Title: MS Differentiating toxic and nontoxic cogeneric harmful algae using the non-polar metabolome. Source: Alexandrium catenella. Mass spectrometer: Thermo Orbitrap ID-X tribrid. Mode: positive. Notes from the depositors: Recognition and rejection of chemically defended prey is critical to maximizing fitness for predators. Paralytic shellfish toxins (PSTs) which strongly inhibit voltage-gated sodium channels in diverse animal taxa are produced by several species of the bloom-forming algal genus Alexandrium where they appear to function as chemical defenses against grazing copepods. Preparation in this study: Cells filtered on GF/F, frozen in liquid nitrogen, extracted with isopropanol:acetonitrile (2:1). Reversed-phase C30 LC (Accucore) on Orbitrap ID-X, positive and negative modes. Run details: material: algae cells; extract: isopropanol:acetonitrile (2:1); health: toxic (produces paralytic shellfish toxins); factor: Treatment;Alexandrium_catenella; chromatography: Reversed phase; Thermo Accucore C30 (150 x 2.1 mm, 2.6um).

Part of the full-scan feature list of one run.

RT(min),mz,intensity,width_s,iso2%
4.00,522.597,8.4e5,4,-
4.00,714.507,6.5e5,3,-
4.00,734.542,5.7e5,5,-
4.00,919.558,5.5e5,10,25
4.00,1296.307,5.3e5,3,45
4.00,540.583,4.9e5,4,-
4.01,447.428,2.7e6,5,5
4.01,941.527,2.7e6,4,14
4.01,936.991,1.8e6,3,19
4.01,860.588,1.6e6,4,-
4.01,498.536,1.3e6,5,-
4.01,815.724,1.3e6,6,18
4.01,625.551,1.2e6,6,10
4.01,882.615,9.9e5,4,21
4.01,1365.966,8.7e5,4,52
4.01,483.500,5.7e5,6,-
4.01,951.006,4.9e5,3,20
4.02,654.509,5.7e5,4,-
4.04,754.583,2.1e6,4,11
4.04,744.562,1.1e6,4,13
4.04,628.494,8.3e5,5,-
4.04,822.585,6.6e5,5,-
4.04,749.518,5.0e5,4,-
4.05,852.635,1.0e6,5,19
4.05,578.478,9.5e5,5,-
4.05,776.565,5.0e5,4,-
4.05,583.433,4.5e5,4,-
4.06,760.557,1.3e6,4,9
4.06,908.630,8.5e5,4,16
4.08,1222.849,5.5e5,4,43
4.08,878.566,4.2e5,6,-
4.09,1194.818,1.2e6,3,33
4.09,944.718,6.4e5,4,25
4.09,654.567,5.0e5,6,-
4.09,752.604,2.1e6,4,15
4.09,817.510,1.3e6,5,9
4.09,937.569,9.7e5,5,25
4.09,1128.807,5.3e5,4,-
4.10,588.499,2.6e6,4,9
4.10,448.451,1.3e6,4,7
4.10,570.488,1.2e6,4,7
4.10,839.493,5.4e5,6,14
4.10,655.526,5.0e5,5,-
4.10,786.573,4.5e5,5,-
4.10,840.586,4.2e5,5,20
4.11,676.491,6.1e5,5,9
4.11,610.481,6.0e5,4,12
4.11,708.512,5.2e5,4,-
4.11,694.496,4.6e5,4,18
4.12,451.462,6.8e5,4,-
4.12,904.582,4.4e5,5,16
4.13,732.556,3.4e6,6,14
4.13,1130.820,6.0e5,4,31
4.13,405.213,5.9e5,52,-
4.13,579.510,4.9e5,4,-
4.13,731.536,4.9e5,5,13
4.13,624.567,4.1e5,5,-
4.14,709.480,3.0e6,4,11
4.14,794.578,2.2e6,4,-
4.14,799.533,8.6e5,4,-
4.14,1074.818,6.2e5,5,35
4.15,780.562,2.0e6,3,16
4.15,949.568,8.9e5,4,20
4.16,838.571,1.4e6,5,12
4.16,566.478,1.2e6,6,8
4.17,800.528,1.4e6,4,13
4.17,778.547,7.9e5,5,-
4.17,684.552,7.0e5,6,12
4.17,864.586,6.4e5,5,17
4.17,891.563,6.3e5,4,-
4.17,936.621,4.6e5,3,28
4.18,689.508,3.3e6,6,10
4.19,712.584,2.5e6,5,-
4.19,790.538,2.1e6,4,14
4.19,667.526,1.0e6,6,11
4.20,958.677,1.5e6,4,23
4.20,1000.723,1.3e6,5,24
4.20,1014.739,1.0e6,4,26
4.20,935.601,4.8e5,4,19
4.20,425.447,2.8e6,5,-
4.20,512.551,1.3e6,4,6
4.20,930.645,1.2e6,4,25
4.21,526.567,1.1e6,4,-
4.21,820.594,6.7e5,5,19
4.21,934.646,6.6e5,4,22
4.22,788.565,1.5e6,4,12
4.22,764.544,1.1e6,5,14
4.22,748.573,4.8e5,4,18
4.23,1134.839,4.3e5,4,30
4.25,714.588,7.5e5,4,12
4.26,518.478,4.5e5,4,-
4.27,1094.844,2.5e6,4,26
4.27,604.494,2.1e6,5,10
4.27,802.619,1.2e6,5,12
4.27,609.449,1.0e6,5,8
4.28,685.480,2.8e6,4,10
4.28,708.556,2.2e6,4,14
4.28,784.630,8.5e5,4,15
4.29,775.533,3.2e6,4,13
4.29,798.609,5.9e5,4,14
4.30,690.507,8.8e5,4,8
4.30,554.478,6.1e5,6,-
4.30,513.555,4.4e5,4,-
4.31,768.635,2.9e6,4,12
4.31,810.573,1.9e6,4,14
4.31,602.514,1.7e6,6,8
4.31,827.599,1.0e6,4,14
4.31,1260.767,8.4e5,6,28
4.31,832.555,6.6e5,4,15
4.31,970.682,6.4e5,3,23
4.31,624.496,6.2e5,5,9
4.32,584.504,6.2e5,6,8
4.33,668.619,8.1e5,4,10
4.34,413.266,6.5e5,18,-
4.34,448.451,3.8e5,6,-
4.35,436.342,1.5e6,44,-
4.35,657.481,6.5e5,4,-
4.36,680.557,1.1e6,5,11
4.36,722.605,6.7e5,4,16
4.36,635.499,5.3e5,6,-
4.38,757.552,1.0e6,4,-
4.38,935.553,8.6e5,5,19
4.38,416.373,5.5e5,31,-
4.39,478.389,1.4e6,32,6
4.39,492.405,6.8e5,40,-
4.39,800.588,6.3e5,6,11
4.39,1448.003,4.1e5,3,58
4.40,894.682,2.2e6,4,17
4.40,751.470,6.5e5,5,16
4.40,879.563,4.9e5,4,-
4.41,792.590,9.8e5,5,11
4.42,1002.739,5.7e5,4,23
4.42,1297.956,5.0e5,4,47
4.42,844.666,4.8e5,3,14
4.42,545.456,4.7e5,3,-
4.42,1114.792,4.0e5,6,38
4.43,1147.909,1.1e6,5,30
4.43,592.650,1.1e6,4,11
4.43,960.692,5.1e5,4,12
4.43,932.661,4.5e5,7,23
4.43,540.535,4.3e5,7,-
4.44,635.572,1.1e6,5,8
4.44,608.525,9.4e5,6,-
4.44,677.619,6.0e5,4,13
4.44,569.435,1.5e6,5,17
4.44,1174.956,7.9e5,5,39
4.44,563.467,7.1e5,6,-
4.44,965.600,5.6e5,6,31
4.44,656.540,3.9e5,4,-
4.45,920.697,6.5e5,4,22
4.45,1339.039,4.3e5,3,50
4.46,494.566,8.8e5,4,-
4.46,1180.021,7.3e5,3,35
4.46,678.507,4.1e5,5,-
4.46,1106.823,3.9e5,7,-
4.47,577.519,1.8e6,5,9
4.47,786.573,4.4e5,4,-
4.47,1202.003,4.3e5,3,-
4.47,819.513,4.3e5,4,-
4.48,825.549,3.8e6,4,13
4.48,603.535,3.1e6,4,7
4.48,1098.714,2.6e6,6,22
4.48,775.549,2.4e6,5,13
4.48,771.573,1.6e6,4,-
4.48,749.533,1.4e6,5,-
4.48,788.589,1.0e6,6,13
4.48,771.515,9.3e5,5,18
4.48,692.559,8.1e5,3,-
4.49,797.530,2.6e6,4,13
4.49,593.525,1.5e6,4,-
4.49,1176.886,7.0e5,4,29
4.49,656.525,5.7e5,4,46
4.49,338.342,4.6e5,6,-
4.50,851.564,2.4e6,4,16
4.50,615.507,5.8e5,4,-
4.51,285.242,1.1e6,2,-
4.51,590.476,9.7e5,4,-
4.51,824.090,5.0e5,4,-
4.51,1009.626,4.2e5,7,-
4.51,1224.972,3.8e5,3,32
4.52,609.449,1.9e6,4,10
4.52,369.352,1.1e6,7,-
4.52,657.520,5.9e5,7,-
4.52,668.525,4.7e5,4,-
4.53,568.494,4.2e6,4,6
4.53,613.483,2.4e6,5,-
4.53,569.456,4.2e5,3,-
4.53,173.449,4.1e5,5,-
4.53,944.719,4.0e5,4,-
4.54,850.617,3.4e6,4,14
4.54,1247.940,2.1e6,5,54
4.54,595.472,1.2e6,4,10
4.54,725.518,1.1e6,4,11
4.54,750.586,6.3e5,4,-
4.54,854.650,4.6e5,5,-
4.55,720.562,3.7e6,3,10
4.55,285.242,1.5e6,4,-
4.55,651.439,1.2e6,5,-
4.55,1221.924,7.9e5,4,36
4.55,864.587,5.4e5,3,-
4.55,1463.092,5.1e5,3,52
4.55,823.589,4.3e5,5,-
4.55,848.588,9.4e5,4,-
4.55,1060.802,8.5e5,5,31
4.55,660.578,5.1e5,3,-
4.55,682.541,4.0e5,5,-
4.57,756.599,2.2e6,6,14
4.57,1102.849,6.4e5,4,24
4.57,691.523,5.0e5,6,-
4.58,800.604,4.3e6,3,12
4.58,814.619,4.1e6,2,10
4.58,772.573,2.7e6,3,11
4.58,786.588,2.1e6,2,-
4.58,872.603,8.2e5,2,-
4.58,886.619,7.7e5,3,-
4.58,847.895,6.3e5,4,-
4.59,625.552,5.1e5,6,-
4.59,636.577,4.0e5,5,-
4.60,511.556,1.3e6,6,7
4.60,525.572,7.1e5,6,-
4.60,469.509,7.0e5,6,-
4.60,905.698,6.1e5,5,24
4.60,1364.008,5.2e5,4,47
4.60,339.289,5.1e5,5,-
4.60,666.542,4.6e5,5,-
4.60,667.598,4.5e5,6,-
4.61,694.573,2.6e6,6,12
4.61,774.609,2.5e6,4,10
4.61,610.184,1.9e6,4,28
4.61,736.620,1.7e6,6,9
4.61,649.515,1.7e6,6,12
4.61,671.497,1.3e6,6,9
4.61,750.636,7.7e5,6,14
4.62,754.619,2.6e6,4,10
4.62,593.525,1.6e6,5,8
4.62,638.583,1.3e6,5,8
4.62,615.507,9.5e5,6,-
4.62,1134.640,6.2e5,5,-
4.62,780.635,4.9e5,8,17
4.62,661.480,4.1e5,6,-
4.63,656.525,1.4e6,5,-
4.63,680.630,6.1e5,4,-
4.63,684.556,4.3e5,4,-
4.64,814.619,2.6e6,2,-
4.64,786.588,1.2e6,2,-
4.64,802.610,6.5e5,3,-
4.64,872.604,5.7e5,2,-
4.64,816.626,4.6e5,2,-
4.65,772.594,1.5e6,5,-
4.65,768.635,4.5e5,4,18
4.65,756.556,3.9e5,6,-
4.65,1135.644,3.9e5,6,-
4.66,797.589,1.0e6,6,15
4.66,806.614,9.5e5,4,18
4.67,737.512,4.3e5,5,23
4.67,811.570,3.9e5,4,-
4.67,450.467,2.7e6,4,5
4.67,732.556,1.3e6,4,15
4.67,537.572,6.8e5,4,-
4.67,760.588,6.2e5,4,11
4.67,495.525,4.5e5,4,-
4.67,551.587,3.8e5,4,-
4.68,958.734,6.2e5,7,25
4.68,1042.792,5.6e5,6,23
4.69,550.629,3.6e6,5,9
4.70,649.588,3.0e6,4,10
4.70,762.573,1.3e6,5,-
4.70,705.651,1.1e6,4,14
4.70,568.509,4.0e5,4,-
4.70,495.441,3.9e5,4,-
4.70,694.499,3.8e5,5,-
4.71,691.635,1.9e6,4,8
4.71,1138.956,1.8e6,4,32
4.71,1230.035,9.3e5,4,34
4.71,1208.052,6.4e5,3,50
4.71,413.266,5.8e5,16,-
4.71,831.604,3.9e5,5,-
4.71,942.739,3.9e5,9,-
4.72,535.433,3.0e6,4,6
4.72,1047.878,2.5e6,4,27
4.72,530.478,5.8e5,4,-
4.72,705.518,4.1e5,4,-
4.72,1076.635,4.0e5,7,32
4.73,958.677,4.2e5,7,21
4.73,986.708,4.2e5,7,-
4.74,1028.755,6.0e5,6,23
4.74,1057.001,5.3e5,3,28
4.75,987.904,9.1e5,4,21
4.75,949.568,6.1e5,7,-
4.76,1156.839,7.1e5,5,35
4.76,843.755,6.8e5,6,-
4.77,475.460,2.1e6,5,-
4.77,880.666,1.0e6,4,23
4.77,788.588,1.0e6,5,12
4.77,526.567,8.1e5,5,-
4.78,905.949,4.0e6,4,22
4.78,498.536,2.4e6,6,-
4.78,993.053,1.1e6,3,25
4.78,497.515,8.8e5,5,-
4.78,814.604,5.8e5,6,-
4.78,927.930,5.4e5,3,-
4.78,1007.069,4.9e5,3,22
4.78,568.614,4.4e5,4,-
4.79,682.541,2.6e6,4,11
4.79,606.509,1.3e6,5,-
4.79,772.594,8.4e5,4,-
4.79,687.496,7.6e5,4,-
4.79,611.465,5.4e5,4,-
4.79,936.662,5.3e5,4,-
4.79,937.665,5.2e5,4,-
4.80,806.591,6.3e5,6,-
4.81,1583.144,1.9e6,3,59
4.81,1203.029,9.0e5,3,-
4.81,1102.849,7.0e5,6,-
4.81,607.513,4.8e5,6,-
4.81,580.614,4.5e5,5,-
4.82,1137.906,6.5e5,2,-
4.82,694.496,5.8e5,5,-
4.82,450.467,4.4e5,4,-
4.83,1141.940,1.3e6,4,-
4.83,768.587,4.3e5,7,-
4.84,479.494,2.4e6,4,-
4.84,722.527,1.0e6,6,15
4.84,687.442,9.7e5,6,-
4.84,173.449,6.1e5,6,-
4.84,706.496,5.3e5,4,-
4.84,566.598,4.8e5,6,-
4.85,792.606,7.6e5,5,-
4.85,800.604,7.3e5,3,-
4.85,1299.927,6.1e5,5,-
4.85,1294.972,4.3e5,3,-
4.85,1075.713,4.1e5,6,-
4.86,1347.882,4.5e6,4,45
4.86,707.492,2.8e6,7,-
4.86,632.525,2.7e6,4,12
4.86,1398.989,1.7e6,4,47
4.86,1369.938,1.4e6,3,-
4.86,1385.977,4.8e5,3,-
4.86,1325.903,4.6e5,4,-
4.87,721.507,1.0e6,6,-
4.88,607.541,5.9e5,6,-
4.88,808.630,5.6e5,4,-
4.89,686.439,3.4e6,7,-
4.90,722.511,3.9e5,7,-
4.91,540.583,4.3e5,4,-
4.92,1162.870,8.8e5,5,28
4.93,896.698,3.8e5,5,21
4.94,964.666,1.1e6,13,26
4.95,984.692,5.2e5,6,25
4.96,1054.771,6.7e5,5,27
4.96,1068.786,4.8e5,6,29
4.96,1012.724,3.8e5,5,-
4.97,587.465,4.0e5,5,19
4.98,786.609,1.8e6,4,11
4.98,582.509,6.3e5,8,-
4.99,478.389,1.5e6,19,-
4.99,791.565,4.1e5,5,14
5.00,479.493,1.4e6,6,7
5.00,566.598,1.3e6,6,8
5.00,580.614,8.8e5,5,8
5.02,770.651,1.1e6,4,13
5.02,413.266,7.7e5,20,-
5.02,682.541,4.5e5,5,12
5.03,735.728,5.1e5,4,12
5.03,969.622,4.9e5,13,27
5.03,669.614,3.9e5,7,12
5.04,953.627,3.8e5,16,-
5.05,992.697,5.0e5,14,31
5.06,802.604,1.2e6,5,14
5.06,437.345,4.2e5,19,-
5.08,632.525,2.2e6,4,11
5.09,637.480,9.1e5,5,11
5.10,1056.807,6.8e5,4,29
5.11,696.650,5.8e5,4,-
5.12,436.342,1.7e6,19,-
5.13,828.620,6.5e5,6,19
5.14,658.541,2.0e6,5,9
5.14,663.496,6.8e5,4,14
5.15,620.682,5.5e5,6,11
5.15,572.525,4.2e5,4,-
5.16,1128.865,4.5e5,6,28
5.17,708.512,6.5e5,6,12
5.17,606.546,4.0e5,7,-
5.18,663.454,6.1e5,6,-
5.18,946.655,3.9e5,8,-
5.20,1139.809,6.9e5,3,26
5.21,625.643,5.2e5,2,-
5.22,927.711,6.4e5,4,-
5.22,892.667,4.8e5,14,22
5.22,869.590,4.6e5,12,-
5.23,624.640,2.1e6,6,-
5.23,582.593,1.2e6,6,7
5.23,538.539,9.6e5,2,-
5.24,1134.854,5.4e5,6,-
5.25,926.708,1.0e6,5,-
5.25,1068.669,7.0e5,5,30
5.26,1519.155,9.9e5,3,71
5.26,1080.786,7.9e5,5,32
5.26,966.682,6.4e5,13,-
5.26,1038.739,5.4e5,6,-
